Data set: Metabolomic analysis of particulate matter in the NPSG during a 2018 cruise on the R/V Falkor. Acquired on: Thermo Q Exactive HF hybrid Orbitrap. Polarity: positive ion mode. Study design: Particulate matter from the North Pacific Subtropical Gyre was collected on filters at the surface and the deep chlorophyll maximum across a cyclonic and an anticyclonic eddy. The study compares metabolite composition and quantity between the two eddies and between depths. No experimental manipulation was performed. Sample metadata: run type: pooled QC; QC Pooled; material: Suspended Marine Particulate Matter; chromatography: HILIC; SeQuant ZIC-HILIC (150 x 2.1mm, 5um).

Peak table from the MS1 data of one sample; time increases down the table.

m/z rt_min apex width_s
231.983 18.11 2.1e5 223
244.191 18.11 4.1e4 17
199.006 18.12 1.2e5 354
233.981 18.12 6.5e4 216
316.176 18.12 3.2e4 20
175.112 18.12 3.1e4 11
85.065 18.14 3.8e4 24
394.244 18.14 3.0e4 17
437.997 18.17 4.2e4 88
302.160 18.20 3.6e4 6
392.288 18.21 3.0e4 7
280.176 18.23 3.5e4 55
341.196 18.24 3.8e4 50
185.154 18.24 3.5e4 53
290.269 18.24 3.4e4 11
122.689 18.26 3.4e4 22
287.149 18.26 3.3e4 9
165.114 18.30 3.3e4 22
277.199 18.32 4.1e4 19
356.280 18.32 3.4e4 24
231.123 18.32 3.0e4 10
397.972 18.33 3.3e4 88
311.186 18.33 3.0e4 30
501.914 18.33 3.0e4 22
178.123 18.35 3.1e4 13
278.212 18.38 3.1e4 10
227.018 18.40 1.4e5 394
284.988 18.40 7.6e4 106
165.064 18.41 7.3e4 6
183.138 18.41 3.8e4 134
91.030 18.41 3.1e4 12
297.170 18.43 3.0e4 10
106.038 18.43 2.9e4 53
238.988 18.44 9.4e4 379
308.991 18.46 3.2e4 33
394.244 18.46 3.1e4 20
157.029 18.47 1.1e5 253
176.026 18.47 6.4e4 228
364.197 18.47 3.6e4 10
207.102 18.47 3.0e4 5
266.160 18.47 3.0e4 26
90.056 18.49 3.4e4 21
350.181 18.52 3.2e4 21
244.191 18.53 3.5e4 21
256.264 18.53 3.3e4 63
314.002 18.56 1.2e5 389
229.107 18.56 3.1e4 22
200.042 18.58 1.1e5 392
224.037 18.58 4.8e4 141
167.071 18.58 3.8e4 26
179.143 18.58 3.5e4 64
137.056 18.58 3.3e4 30
143.067 18.58 3.1e4 45
338.217 18.58 3.1e4 5
207.073 18.60 4.4e4 141
382.244 18.60 3.6e4 89
315.180 18.60 3.0e4 7
241.004 18.60 3.0e4 22
154.123 18.60 3.0e4 17
367.094 18.61 1.3e5 61
212.986 18.61 4.0e4 128
112.062 18.61 3.3e4 18
308.207 18.61 3.2e4 49
137.060 18.61 3.1e4 16
91.030 18.61 3.1e4 4
309.041 18.63 1.6e5 81
172.133 18.63 5.8e4 377
364.197 18.66 3.1e4 8
165.064 18.67 5.0e4 7
112.084 18.69 4.0e4 99
165.128 18.69 3.3e4 51
406.244 18.69 3.3e4 16
269.175 18.69 3.2e4 61
411.989 18.70 5.0e4 82
83.050 18.72 3.2e4 6
122.689 18.73 3.0e4 9
114.111 18.73 3.0e4 13
261.946 18.76 3.2e4 4
187.144 18.76 2.9e4 31
242.020 18.78 3.2e4 17
314.997 18.79 1.2e5 323
172.097 18.79 3.8e4 108
108.081 18.79 3.6e4 77
179.054 18.79 3.0e4 6
137.056 18.79 2.9e4 5
143.107 18.79 2.9e4 18
201.039 18.81 1.3e5 393
228.123 18.81 3.5e4 53
244.191 18.81 3.5e4 13
199.133 18.81 3.4e4 77
140.067 18.81 3.4e4 70
166.098 18.82 4.4e4 172
173.117 18.82 3.0e4 14
356.280 18.82 2.9e4 7
96.056 18.84 3.4e4 8
290.269 18.86 3.7e4 41
253.180 18.86 3.1e4 14
364.197 18.87 3.7e4 49
178.123 18.87 3.5e4 65
338.217 18.87 3.1e4 24
156.983 18.89 8.8e4 329
192.062 18.89 7.3e4 309
112.087 18.89 4.3e4 100
163.133 18.89 4.0e4 51
251.164 18.89 3.6e4 16
209.154 18.89 3.4e4 15
169.046 18.89 3.1e4 20
229.107 18.89 3.0e4 5
73.077 18.89 2.9e4 32
85.065 18.90 3.5e4 51
93.022 18.90 3.2e4 19
99.988 18.95 3.2e4 9
231.123 18.95 3.1e4 15
316.212 18.96 3.4e4 89
149.133 18.96 3.1e4 11
228.069 18.96 2.9e4 6
253.965 18.98 8.5e4 254
116.989 18.98 4.5e4 113
173.117 18.98 3.3e4 7
90.056 18.98 2.9e4 23
196.097 18.99 3.0e4 9
239.985 19.01 1.1e5 361
318.112 19.01 3.3e4 31
356.280 19.01 3.2e4 24
138.066 19.02 3.5e4 120
280.176 19.02 3.2e4 23
106.038 19.02 2.9e4 17
406.244 19.04 2.9e4 8
182.078 19.05 6.3e4 163
320.171 19.08 3.6e4 14
163.133 19.08 3.5e4 17
394.244 19.08 3.1e4 15
279.159 19.08 3.0e4 5
95.050 19.10 7.7e4 38
110.009 19.10 6.5e4 211
152.082 19.10 3.6e4 141
302.160 19.10 3.5e4 72
113.096 19.10 3.0e4 39
341.196 19.13 3.4e4 11
237.987 19.15 2.4e5 378
93.022 19.16 3.4e4 27
277.199 19.16 3.4e4 30
210.113 19.16 3.2e4 17
102.128 19.18 4.0e4 82
127.112 19.18 3.8e4 77
303.959 19.19 5.6e4 99
117.091 19.19 3.2e4 26
220.990 19.24 3.6e4 17
167.071 19.24 3.5e4 9
311.185 19.24 3.3e4 9
137.060 19.24 3.1e4 25
83.039 19.25 4.2e4 23
143.107 19.25 3.5e4 28
118.123 19.27 5.8e4 115
249.185 19.27 4.2e4 84
244.191 19.27 3.3e4 27
72.045 19.30 3.0e4 7
73.077 19.30 3.0e4 6
101.028 19.31 6.1e4 347
120.033 19.31 6.0e4 167
232.191 19.31 3.0e4 12
382.244 19.33 3.4e4 15
352.980 19.33 2.9e4 13
95.050 19.34 7.0e4 14
306.155 19.34 3.4e4 39
420.259 19.34 3.3e4 9
245.935 19.39 3.5e4 7
290.269 19.39 3.3e4 31
91.030 19.41 2.9e4 9
163.112 19.44 3.5e4 26
258.134 19.50 3.1e4 51
167.154 19.53 3.1e4 50
116.989 19.54 3.8e4 26
102.536 19.54 3.2e4 10
165.064 19.56 7.5e4 6
98.069 19.56 3.6e4 28
408.223 19.56 3.4e4 26
318.112 19.56 3.0e4 24
328.905 19.57 3.6e4 82
352.197 19.57 3.5e4 34
85.065 19.57 3.5e4 28
209.154 19.57 3.1e4 31
152.036 19.59 8.2e4 221
356.280 19.59 3.3e4 11
172.097 19.60 3.4e4 15
224.128 19.60 3.0e4 9
159.008 19.62 3.2e4 9
136.076 19.64 3.1e4 57
236.953 19.68 1.1e5 100
198.009 19.68 9.6e4 398
328.978 19.68 5.4e4 270
142.048 19.68 4.2e4 75
277.199 19.68 3.7e4 13
224.988 19.68 3.7e4 8
245.139 19.68 3.6e4 17
152.107 19.68 3.4e4 57
220.118 19.68 3.3e4 17
274.274 19.68 3.1e4 34
302.160 19.68 3.0e4 39
165.031 19.68 2.9e4 17
